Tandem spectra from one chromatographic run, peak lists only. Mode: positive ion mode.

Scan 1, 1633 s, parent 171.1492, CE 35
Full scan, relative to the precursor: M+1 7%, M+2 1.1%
89.9563 4
107.1227 11
109.0847 17
111.0454 23
112.0665 5
127.1067 16
129.1095 10
130.1152 85
141.0052 21
143.1701 62
148.0915 14
150.1926 35
153.1975 100
154.1704 5
157.1564 7
161.8983 12

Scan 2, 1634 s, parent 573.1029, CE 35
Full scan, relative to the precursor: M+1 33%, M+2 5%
271.0721 6
395.1175 4
405.1122 8
419.1642 4
421.1307 12
422.1461 3
437.1022 100
438.0737 21
447.0153 5
553.1388 3

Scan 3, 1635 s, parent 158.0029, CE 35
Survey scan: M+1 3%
107.0242 27
116.9927 100

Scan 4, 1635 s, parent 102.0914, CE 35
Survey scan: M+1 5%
84.0285 16
89.9055 100

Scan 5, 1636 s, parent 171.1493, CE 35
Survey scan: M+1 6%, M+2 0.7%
89.1140 100
130.1727 6
153.1073 8

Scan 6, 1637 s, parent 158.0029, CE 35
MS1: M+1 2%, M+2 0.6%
97.0652 45
107.0449 23
115.0164 8
117.0159 100
118.0039 5
129.1066 4
139.0868 5

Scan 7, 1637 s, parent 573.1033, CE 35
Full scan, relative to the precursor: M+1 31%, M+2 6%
395.2423 6
421.2988 18
437.0963 100
447.1477 7

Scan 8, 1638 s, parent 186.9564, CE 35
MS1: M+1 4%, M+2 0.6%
97.0985 17
115.0121 28
125.1118 26
129.0095 10
143.0558 21
145.9213 100
164.0198 9
169.1994 3

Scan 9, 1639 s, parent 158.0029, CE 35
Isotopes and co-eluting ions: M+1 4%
95.1197 3
96.9995 46
107.0284 24
115.0631 9
116.9878 100
117.9898 5
129.0729 5
139.1082 7

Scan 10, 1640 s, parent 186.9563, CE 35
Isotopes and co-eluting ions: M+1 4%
97.0229 15
115.0036 29
125.0813 23
129.0295 9
142.9299 24
145.9272 100
163.9819 9

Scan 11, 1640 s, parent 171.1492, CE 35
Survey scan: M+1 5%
89.1223 100

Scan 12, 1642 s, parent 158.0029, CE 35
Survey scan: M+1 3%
95.1226 3
97.0216 43
107.0588 24
115.0829 9
117.0105 100
118.1115 5
129.0948 5
139.1272 6

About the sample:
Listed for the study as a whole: Physcomitrium patens, blank sample
Instrument: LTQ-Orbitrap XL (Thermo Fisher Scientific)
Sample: treatment: control; tissue: gametophore; organism: Physcomitrium patens; strain: Gransden
Study: Physcomitrella patens metabolite analysis using stable isotopes
Accession: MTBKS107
